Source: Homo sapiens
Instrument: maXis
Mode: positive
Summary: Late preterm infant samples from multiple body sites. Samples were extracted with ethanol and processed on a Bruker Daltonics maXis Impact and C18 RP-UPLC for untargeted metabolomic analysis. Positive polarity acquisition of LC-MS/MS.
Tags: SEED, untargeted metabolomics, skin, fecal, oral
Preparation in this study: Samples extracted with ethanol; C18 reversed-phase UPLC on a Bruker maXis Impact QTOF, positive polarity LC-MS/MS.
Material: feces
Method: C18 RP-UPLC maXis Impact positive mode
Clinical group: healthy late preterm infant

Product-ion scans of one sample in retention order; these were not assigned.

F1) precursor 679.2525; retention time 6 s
ProductMz	I
337.1044	54
338.1070	11
365.1364	100
366.1386	22
391.0857	3

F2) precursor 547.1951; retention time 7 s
ProductMz	I
233.0766	10
234.0817	3
337.1044	100
338.1083	20
339.1098	2

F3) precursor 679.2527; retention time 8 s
ProductMz	I
337.0549	3
337.1043	47
338.1075	10
365.1356	100
366.1401	25
367.1413	3

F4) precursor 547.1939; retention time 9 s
ProductMz	I
233.0776	15
337.1049	100
338.1088	24

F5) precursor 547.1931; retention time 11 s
ProductMz	I
233.0777	16
234.0815	2
337.1039	100
338.1055	20
339.1107	3

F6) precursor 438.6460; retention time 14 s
ProductMz	I
96.0459	6
126.0542	30
127.0381	7
138.0549	100
139.0593	9
143.0187	17
144.0649	19
145.0170	6
161.0275	21
168.0655	27
169.0332	7
173.0295	11
183.0511	6
185.0283	10
186.0741	22
187.0429	13
197.0277	8
203.0396	18
204.0863	15
244.0627	6
245.0504	41
246.0507	8
262.0761	8
263.0600	61
264.0670	9
305.0694	20
365.0969	7
383.1025	10

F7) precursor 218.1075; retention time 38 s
ProductMz	I
105.0344	100
124.0761	15
130.0662	18
179.0021	26
197.0126	53
215.0229	83
216.0247	15
218.1096	33

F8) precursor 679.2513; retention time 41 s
ProductMz	I
337.1044	57
338.1058	13
365.1356	100
366.1399	22
367.1437	3

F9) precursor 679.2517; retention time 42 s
ProductMz	I
337.1035	51
338.1053	12
365.1355	100
366.1380	22

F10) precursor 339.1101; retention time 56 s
ProductMz	I
105.0346	33
157.0828	9
163.0756	13
183.0989	20
215.0236	5
217.0719	7
257.0358	4
337.1038	100

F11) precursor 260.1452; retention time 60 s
ProductMz	I
83.0883	3
107.0855	4
109.0438	6
118.0466	17
125.0955	10
127.0520	10
135.0579	3
143.1073	3
144.0618	15
145.0176	3
147.0327	4
151.0704	8
153.0683	3
155.0381	3
159.0349	5
162.0810	10
165.0415	2
171.0853	100
172.0870	4
173.0496	4
177.0420	3
180.0907	46
181.0518	3
191.0576	5
199.0644	20
217.0748	46
218.0784	4
235.0852	6

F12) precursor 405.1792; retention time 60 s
ProductMz	I
125.0924	2
143.1063	3
181.0526	5
182.0592	2
199.0629	36
200.0645	2
217.0740	100
218.0773	9
227.0576	6
235.0526	3
235.0854	32
245.0687	73
246.0722	7
247.0751	2
249.1586	3
263.0784	43
264.0817	4
341.1637	4
359.1761	3

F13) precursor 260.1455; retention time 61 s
ProductMz	I
105.0331	6
107.0882	5
109.0417	9
118.0474	30
125.0965	18
127.0115	4
127.0516	17
143.1062	12
144.0639	25
144.9920	4
147.0303	4
151.0710	12
162.0801	18
171.0862	100
173.0461	6
180.0912	77
181.0526	12
191.0555	7
199.0606	18
215.0247	4
217.0480	9
217.0737	53
218.0804	6
235.0845	15

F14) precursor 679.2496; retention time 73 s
ProductMz	I
337.1045	49
338.1070	10
339.1138	2
365.1350	100
366.1391	19
367.1398	4

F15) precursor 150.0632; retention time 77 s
ProductMz	I
77.0403	19
95.0495	25
105.0346	100
106.0397	8
150.0630	4

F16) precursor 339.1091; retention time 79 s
ProductMz	I
105.0339	31
163.0755	14
215.0211	4
337.1045	100
339.1125	5

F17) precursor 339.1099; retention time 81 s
ProductMz	I
105.0339	37
149.0634	4
163.0757	27
181.0871	5
183.0992	6
199.0617	4
337.1036	100

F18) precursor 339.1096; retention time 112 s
ProductMz	I
105.0339	35
163.0754	34
169.0474	9
181.0474	12
211.0752	5
337.1044	100
339.1129	6

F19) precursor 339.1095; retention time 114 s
ProductMz	I
105.0337	26
163.0734	14
169.0518	10
215.0200	6
217.0385	9
235.0466	9
243.0157	4
337.1048	100
339.1128	5

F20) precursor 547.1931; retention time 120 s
ProductMz	I
233.0769	14
337.1032	100
338.1072	21
339.1078	3

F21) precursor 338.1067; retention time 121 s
ProductMz	I
105.0336	46
215.0241	20
235.0431	15
322.1082	76
338.1077	100

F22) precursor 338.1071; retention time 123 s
ProductMz	I
105.0329	64
213.0540	24
215.0199	39
322.1068	95
338.1077	100

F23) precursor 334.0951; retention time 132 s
ProductMz	I
105.0335	28
106.0353	2
149.0593	100
150.0629	11

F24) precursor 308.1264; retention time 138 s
ProductMz	I
87.0471	3
94.0662	6
141.0688	3
159.0793	4
169.0632	4
173.0600	4
181.0491	5
187.0759	4
197.0601	8
198.0657	3
215.0222	5
215.0700	100
216.0719	14
290.1161	4
308.1261	38

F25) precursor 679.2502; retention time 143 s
ProductMz	I
337.1040	52
338.1085	11
365.1351	100
366.1386	20
367.1408	4

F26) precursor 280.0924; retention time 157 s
ProductMz	I
92.0499	37
93.0550	4
95.0607	5
107.0603	2
108.0443	61
109.0476	5
110.0596	6
120.0552	2
122.0709	8
123.0780	4
124.0866	100
125.0727	3
125.0894	8
156.0108	46
157.0135	4
186.0323	14
204.0428	57
205.0453	5
206.0398	2
213.1124	19
214.1152	3
280.0924	3

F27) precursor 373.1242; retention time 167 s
ProductMz	I
58.9657	7
105.0352	14
123.0456	6
149.0600	41
175.0802	5
222.1094	8
243.0817	7
247.9314	8
371.2119	6
373.1258	100

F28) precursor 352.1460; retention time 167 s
ProductMz	I
153.0683	17
167.0699	46
179.0832	18
189.0530	20
193.0866	21
195.0797	30
196.0863	43
197.0942	29
199.1110	17
205.0837	21
209.0945	38
211.0742	19
211.1108	38
212.0797	18
218.0937	17
223.0770	16
224.0820	35
225.0882	34
227.1037	22
237.0902	29
239.1062	100
240.1081	27
241.0843	21
253.0839	16
255.1008	53
256.1087	21
283.0951	66
315.1212	41

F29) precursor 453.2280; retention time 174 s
ProductMz	I
149.0578	9
181.0491	7
203.0655	4
225.1086	8
239.1263	15
240.1271	9
255.1086	4
435.2189	61
436.2215	9
451.2119	45
453.2263	100

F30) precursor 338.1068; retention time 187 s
ProductMz	I
95.0501	19
105.0338	26
114.0903	25
137.0614	20
181.0516	36
187.0727	35
211.0721	19
232.0766	41
235.1434	68
277.1886	38
305.1909	23
319.1384	19
321.1819	24
323.1935	51
338.1082	100

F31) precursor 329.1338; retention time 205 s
ProductMz	I
105.0337	21
107.0484	9
121.0646	9
149.0587	77
193.1334	9
195.0782	8
197.0589	9
199.0739	67
203.0583	8
211.1443	10
213.0546	10
223.0737	100
224.0775	19
225.0536	51
225.0894	23
227.0694	22
231.0794	8
237.0895	14
241.0850	65
247.0833	11
249.0892	22
251.1062	8
255.1026	8
267.1003	22
283.1230	8
293.1171	23
301.1310	11
311.1257	12

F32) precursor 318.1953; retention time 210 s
ProductMz	I
95.0493	6
99.0443	6
105.0334	49
105.0698	4
106.0371	24
107.0473	4
123.0436	6
125.0961	4
137.0582	5
147.0427	7
149.0586	100
150.0626	85
151.0651	4
165.0173	6
165.0559	4
165.0905	4
167.0342	29
181.0497	4
211.0753	5
227.1136	5
228.1208	6
241.0968	4
245.0679	9
247.0815	5
253.0837	8
255.1092	6
263.0776	4
304.1935	5

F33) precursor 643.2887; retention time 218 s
ProductMz	I
211.0745	100
212.0778	15
225.0900	11
237.0906	5
251.1056	12
252.1095	2
253.0852	37
254.0885	7
261.1266	3
267.1003	5
269.1161	16
270.1188	3
275.1060	8
279.1372	20
280.1405	4
293.1160	19
294.1200	4
297.1476	8
311.1268	89
312.1298	17
313.1327	2
329.1373	6

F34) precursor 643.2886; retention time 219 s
ProductMz	I
199.0750	2
211.0742	100
212.0779	16
223.0750	3
225.0892	11
226.0947	2
237.0890	5
251.1046	12
253.0849	36
254.0887	6
261.1250	4
267.1007	4
269.1157	13
270.1196	3
271.0957	2
275.1053	8
279.1366	22
280.1403	4
293.1156	19
294.1205	4
297.1480	7
311.1267	88
312.1301	17
313.1318	2
329.1364	7
334.1333	2

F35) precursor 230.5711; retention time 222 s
ProductMz	I
77.0401	7
95.0494	14
105.0340	100
106.0374	9
117.0012	3
119.0019	2
145.0173	3
149.0591	48
150.0634	6
160.9906	11
163.0275	6
179.0006	28
181.0376	3
197.0110	50
198.0153	4
215.0216	75
216.0266	5

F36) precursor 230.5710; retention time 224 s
ProductMz	I
77.0400	5
95.0495	8
105.0339	100
106.0376	8
149.0592	44
150.0623	7
160.9910	10
163.0268	3
179.0011	25
180.0029	2
181.0380	2
197.0113	46
198.0131	4
215.0218	58
216.0247	4

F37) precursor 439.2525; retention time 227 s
ProductMz	I
80.0567	6
89.0609	25
102.0669	3
105.0346	4
124.0811	3
133.0862	21
144.0770	5
149.0591	3
150.9831	3
155.0992	3
167.0712	3
177.1109	11
181.0497	4
195.1207	2
215.0220	3
229.0774	2
231.0985	9
233.0774	100
234.0794	4
238.9987	2
247.0845	3
249.1115	5
282.0973	3
283.0220	2
285.0617	2
301.0989	4
419.2365	3
437.2462	12

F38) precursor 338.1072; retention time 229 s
ProductMz	I
107.0499	21
123.0795	18
149.0600	20
153.0882	20
165.0880	21
179.0010	21
181.0474	57
195.0288	22
197.0131	21
215.0174	23
221.0770	41
301.0923	18
318.2001	32
321.2159	46
336.2063	51
338.1063	100

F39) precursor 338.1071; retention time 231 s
ProductMz	I
105.0358	43
107.0861	22
121.0673	19
133.0623	19
137.0585	40
151.0745	28
157.0996	29
163.0759	21
175.0766	38
178.9999	21
179.0663	18
181.0489	40
193.1306	19
195.0279	34
197.0138	56
203.0639	22
215.0196	100
221.1284	20
231.0789	45
243.0649	20
265.0795	24
267.0581	25
285.0610	31
318.1988	21
321.2159	51
335.1833	21
336.1863	87
338.1043	50

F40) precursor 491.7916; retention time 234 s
ProductMz	I
73.0315	6
80.0547	6
87.0461	13
89.0603	58
102.0664	13
124.0805	14
133.0852	67
144.0781	6
149.0602	7
177.1120	28
227.1187	13
239.1171	9
241.1346	45
242.1354	9
267.0541	7
279.1546	8
281.1281	10
282.1384	6
299.1369	28
300.1404	7
303.1423	20
415.1499	7
457.1585	22
458.1570	7
475.1707	100
476.1733	29
489.2697	22
490.2515	6

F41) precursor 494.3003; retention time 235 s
ProductMz	I
73.0301	11
80.0566	17
87.0464	10
89.0601	48
102.0685	17
105.0335	12
107.0487	10
124.0814	18
133.0853	68
134.0888	10
149.0586	14
177.1100	15
178.0636	13
181.0480	10
196.0724	9
227.1195	12
233.0765	11
241.1340	54
242.1347	16
257.1255	11
265.1420	9
281.1211	11
299.1330	21
457.1560	20
475.1696	100
476.1730	23
491.2648	20
492.2635	12

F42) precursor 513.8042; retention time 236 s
ProductMz	I
87.0464	12
89.0597	81
102.0680	19
107.0492	16
131.0705	13
133.0857	100
134.0907	13
135.0812	10
144.0778	36
155.1015	12
166.0887	23
177.1106	48
181.0506	14
221.1336	14
233.0747	17
251.0782	12
277.0978	12
284.1376	10
285.0626	10
301.1442	9
303.1163	9
305.1332	12
307.1484	11
321.1192	13
414.3391	11
511.2863	9
511.3204	12
512.2468	11

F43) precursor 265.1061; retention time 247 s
ProductMz	I
105.0690	6
115.0533	26
117.0707	42
119.0844	5
131.0478	7
132.0601	5
145.0637	100
146.0656	9
147.0478	6
155.0613	15
156.0573	21
157.0644	6
161.0620	8
167.0695	6
173.0582	74
174.0646	11
175.0395	7
175.0693	7
190.0611	83
191.0630	7
202.0598	7
203.0673	8
205.0853	9
217.0844	39
218.0898	7
249.1303	5

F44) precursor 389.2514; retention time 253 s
ProductMz	I
105.0719	2
107.0832	1
123.0434	1
143.0842	2
155.1078	2
159.0853	2
167.0694	3
189.1076	2
191.0665	2
217.0803	10
223.0760	1
235.0751	2
235.0908	2
247.0816	2
251.0786	2
265.0898	2
277.0844	2
279.0975	1
291.1049	1
295.1300	7
296.1374	2
305.0856	4
333.1668	3
335.1840	1
337.1052	2
387.1816	2
387.2447	2
389.2504	100

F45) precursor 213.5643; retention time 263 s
ProductMz	I
77.0416	11
91.0536	7
93.0702	6
95.0491	17
95.0845	6
105.0336	100
106.0386	13
119.0837	8
134.0197	5
135.1147	9
143.0247	17
149.0603	34
150.0618	8
152.0307	84
153.0719	8
155.0585	7
161.0346	14
165.0701	13
182.0683	7
183.0805	10
184.0497	13
185.0511	5
193.0466	6
194.0702	12
195.0754	7
207.0529	5
211.0727	6

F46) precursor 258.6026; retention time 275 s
ProductMz	I
77.0402	3
95.0482	3
105.0336	100
106.0366	8
115.0073	2
133.0172	4
151.0255	3
160.9913	6
163.0751	39
164.0788	5
179.0006	18
191.0598	2
193.0191	2
197.0118	30
198.0169	4
211.0270	2
212.1985	3
215.0211	50
216.0233	6
229.0391	2
233.0310	4

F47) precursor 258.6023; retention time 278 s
ProductMz	I
77.0414	2
85.0291	3
95.0488	4
105.0339	100
106.0377	9
112.9925	3
115.0079	2
117.0010	2
119.0868	2
133.0159	3
151.0285	2
160.9910	17
162.1091	2
163.0750	35
164.0786	3
179.0009	35
191.0568	5
197.0116	58
198.0151	5
209.0682	3
215.0217	89
216.0259	8
233.0321	4

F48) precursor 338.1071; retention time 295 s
ProductMz	I
105.0327	46
107.0854	53
109.1024	49
121.1023	31
125.0959	29
133.1014	51
135.1164	30
153.0948	37
165.0849	31
211.0932	37
215.0213	47
247.0834	28
287.1160	29
336.2201	35
338.1076	100

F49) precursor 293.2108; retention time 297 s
ProductMz	I
79.0556	13
81.0335	17
81.0711	27
91.0549	21
93.0705	20
95.0491	20
95.0862	26
97.0667	13
97.1013	14
105.0696	25
107.0489	65
107.0851	18
109.0617	14
109.1017	24
117.0679	11
119.0864	20
121.0662	12
121.1014	16
123.0800	12
133.1000	22
145.1018	18
147.1169	13
149.0978	21
151.1123	58
163.1115	14
165.1273	16
247.0821	16
293.2088	100

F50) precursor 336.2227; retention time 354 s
ProductMz	I
81.0724	17
95.0477	12
95.0863	15
105.0330	21
149.0582	20
150.0641	14
189.0450	11
195.0977	19
197.0146	13
205.1201	12
217.0740	16
247.0899	19
267.0862	11
276.2330	18
294.2414	42
295.2453	11
317.2099	13
336.2212	100

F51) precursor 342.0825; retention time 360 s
ProductMz	I
77.0394	5
95.0491	4
105.0343	100
106.0377	8
109.1009	3
149.0593	59
150.0633	5
150.9836	19
153.9916	3
163.0756	18
164.0800	3
168.9943	7
176.9971	2
194.9733	3
195.0099	12
200.9854	3
212.9844	18
220.9905	3
226.9825	2
230.9934	7
238.9996	19
257.0106	4
265.0125	6
283.0261	21
284.0296	2
